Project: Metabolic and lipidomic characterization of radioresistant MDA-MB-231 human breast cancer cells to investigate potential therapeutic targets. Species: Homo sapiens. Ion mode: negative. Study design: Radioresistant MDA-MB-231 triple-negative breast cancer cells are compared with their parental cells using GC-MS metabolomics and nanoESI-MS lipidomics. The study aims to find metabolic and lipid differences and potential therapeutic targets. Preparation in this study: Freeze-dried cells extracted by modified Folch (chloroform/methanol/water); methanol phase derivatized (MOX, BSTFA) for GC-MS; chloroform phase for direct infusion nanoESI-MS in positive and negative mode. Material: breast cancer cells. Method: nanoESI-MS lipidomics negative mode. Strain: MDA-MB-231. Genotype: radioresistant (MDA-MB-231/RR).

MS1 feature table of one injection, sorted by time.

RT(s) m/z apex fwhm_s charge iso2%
86 565.7 5.2e3 1 - -
86 595.2 5.2e3 12 - -
86 556.7 4.4e3 5 - -
86 818.8 3.1e3 1 - -
86 512.1 2.7e3 8 - -
86 883.6 2.7e3 4 1 -
86 509.1 5.9e3 14 1 -
86 587.7 4.3e3 3 - -
86 631.0 3.9e3 7 - -
86 721.6 3.8e3 2 - -
86 581.2 3.6e3 14 - -
86 593.5 3.4e3 1 - -
86 533.3 3.3e3 8 - -
86 693.5 2.9e3 4 - -
86 622.1 2.9e3 8 1 -
86 861.7 2.8e3 2 - -
86 750.8 2.6e3 2 - -
86 558.5 6.6e3 8 - -
86 785.3 6.4e3 1 - -
86 761.4 5.3e3 5 - -
86 588.9 3.7e3 6 - -
86 642.1 3.1e3 8 - -
86 1039.3 3.0e3 7 - -
86 830.7 2.6e3 2 - -
86 783.4 2.5e3 6 - -
86 557.2 4.8e3 3 - -
86 759.4 3.9e3 2 - -
86 579.2 3.6e3 4 - -
86 776.6 3.3e3 6 - -
86 835.7 3.0e3 1 - -
86 804.5 2.9e3 5 - -
86 614.7 2.8e3 1 - -
86 568.2 6.2e3 9 1 -
86 508.8 3.6e3 1 - -
86 1040.5 3.5e3 5 - -
86 576.3 3.2e3 4 - -
86 888.6 2.8e3 6 - -
86 1062.0 2.7e3 4 - -
86 832.4 2.7e3 7 - -
86 580.2 4.1e3 6 - -
86 864.6 2.6e3 6 - -
86 581.7 2.6e3 4 - -
86 818.4 5.2e3 3 - -
86 774.6 3.7e3 7 1 -
86 548.9 2.7e3 2 - -
86 596.2 6.2e3 5 - -
86 718.6 5.9e3 4 - -
86 615.6 4.5e3 3 - -
86 511.4 3.8e3 3 - -
86 1042.4 3.1e3 11 - -
86 1041.5 2.6e3 5 - -
86 1014.5 2.6e3 9 - -
87 606.9 6.8e3 22 - -
87 887.6 5.0e3 6 - -
87 806.7 4.5e3 11 - -
87 749.6 3.6e3 6 - -
87 833.9 3.5e3 11 - -
87 591.5 2.9e3 5 - -
87 614.2 4.1e3 4 - -
87 634.4 2.8e3 9 - -
87 1062.6 2.8e3 8 - -
87 816.4 2.5e3 4 - -
87 790.4 4.5e3 5 - -
87 750.6 3.6e3 5 1 -
87 600.0 3.1e3 13 - -
87 716.6 3.0e3 3 - -
87 608.6 4.9e3 1 - -
87 591.9 4.2e3 1 - -
87 560.7 5.7e3 1 - -
87 593.1 3.2e3 6 - -
87 792.4 2.8e3 9 - -
87 764.5 2.6e3 6 - -
87 557.3 4.2e3 2 - -
87 832.1 3.4e3 10 - -
87 633.4 2.8e3 3 - -
87 833.8 2.6e3 1 - -
87 1067.5 3.1e3 2 - -
87 578.3 5.2e3 1 - -
87 719.6 3.6e3 5 - -
87 835.4 3.2e3 4 - -
88 557.0 5.6e3 13 - -
88 598.6 2.7e3 4 - -
88 592.1 5.2e3 5 - -
88 598.2 3.6e3 10 - -
88 591.2 3.4e3 4 - -
88 808.5 6.7e3 8 - -
88 566.9 5.3e3 10 - -
88 588.3 4.6e3 3 - -
88 510.7 4.0e3 4 - -
88 774.5 3.6e3 6 - -
88 575.8 3.2e3 2 - -
88 1041.5 2.8e3 11 - -
88 626.1 2.6e3 7 1 -
88 558.6 6.9e3 5 - -
88 886.6 5.6e3 13 - -
88 758.5 4.6e3 7 - -
88 600.1 3.6e3 14 - -
88 592.3 3.4e3 1 - -
88 722.6 3.1e3 3 - -
88 634.9 3.1e3 5 - -
88 612.8 5.0e3 8 - -
88 576.0 3.8e3 12 - -
88 605.1 3.0e3 15 - -
88 613.5 2.8e3 1 - -
88 1040.7 4.0e3 4 - -
88 810.5 3.5e3 14 - -
88 1065.7 3.0e3 7 - -
88 820.5 2.9e3 7 - -
88 766.6 2.7e3 2 - -
88 595.6 4.1e3 4 - -
88 631.9 3.2e3 2 - -
88 618.1 3.2e3 1 - -
88 548.8 3.1e3 1 - -
88 533.1 3.1e3 8 - -
88 1063.2 2.8e3 6 - -
88 1086.5 2.7e3 8 - -
88 550.9 3.9e3 1 - -
89 748.6 5.9e3 6 - -
89 818.4 5.1e3 8 - -
89 758.3 4.6e3 22 - -
89 630.7 3.7e3 16 - -
89 615.2 3.7e3 6 - -
89 509.2 7.0e3 4 - -
89 565.8 6.4e3 1 - -
89 607.1 6.0e3 7 - -
89 613.8 4.9e3 2 - -
89 511.2 4.6e3 1 - -
89 589.1 4.6e3 6 - -
89 590.9 3.3e3 6 - -
89 617.1 3.1e3 4 - -
89 581.7 2.9e3 5 - -
89 642.0 2.9e3 6 - -
89 791.4 2.8e3 6 - -
89 567.5 4.0e3 2 - -
89 617.0 3.9e3 10 - -
89 888.6 3.1e3 5 - -
89 718.6 5.3e3 2 - -
89 538.6 5.1e3 4 - -
89 758.3 4.5e3 3 - -
89 1040.7 4.1e3 6 - -
89 835.8 3.2e3 2 - -
89 806.2 3.1e3 2 - -
89 831.6 3.1e3 4 - -
89 776.8 2.8e3 1 - -
89 568.2 5.5e3 7 - -
89 790.3 4.3e3 10 - -
89 719.6 4.1e3 6 - -
89 551.2 3.6e3 7 - -
89 836.6 3.2e3 4 1 -
89 1068.1 3.0e3 10 - -
89 887.7 6.3e3 3 - -
89 759.3 4.9e3 11 - -
89 594.9 3.9e3 3 - -
89 557.2 5.2e3 5 - -
89 581.3 3.7e3 16 - -
89 614.4 3.1e3 1 - -
89 618.0 2.9e3 7 - -
89 861.8 2.6e3 2 - -
90 538.2 6.2e3 11 - -
90 789.3 5.9e3 5 - -
90 810.1 3.5e3 8 - -
90 833.5 3.3e3 4 - -
90 589.5 2.8e3 6 - -
90 746.4 2.7e3 5 - -
90 626.2 2.6e3 10 1 -
90 578.1 6.3e3 13 - -
90 807.0 5.4e3 10 - -
90 790.7 4.0e3 1 - -
90 552.1 3.5e3 8 - -
90 597.9 3.2e3 13 - -
90 557.8 3.2e3 3 - -
90 615.3 3.1e3 3 - -
90 1038.9 2.7e3 13 - -
90 642.2 2.6e3 4 - -
90 565.8 6.4e3 1 - -
90 785.0 4.9e3 3 - -
90 759.2 4.0e3 6 - -
90 745.6 2.8e3 3 - -
90 784.3 4.3e3 12 - -
90 549.1 3.3e3 12 - -
90 861.6 3.1e3 7 1 -
90 1066.1 3.0e3 16 - -
90 784.0 4.6e3 8 - -
90 805.3 3.8e3 5 - -
90 1012.8 3.2e3 2 - -
90 592.5 2.6e3 1 - -
90 583.7 4.7e3 1 - -
90 775.8 2.8e3 5 - -
90 1069.8 2.5e3 7 - -
90 596.3 6.1e3 4 - -
90 578.3 5.2e3 2 - -
90 580.1 4.2e3 4 - -
90 1063.0 2.9e3 3 - -
91 606.5 4.8e3 3 - -
91 509.2 4.5e3 2 - -
91 616.8 3.0e3 3 - -
91 567.2 5.6e3 6 - -
91 750.6 4.4e3 2 1 29
91 809.7 3.8e3 3 - -
91 618.2 3.2e3 4 - -
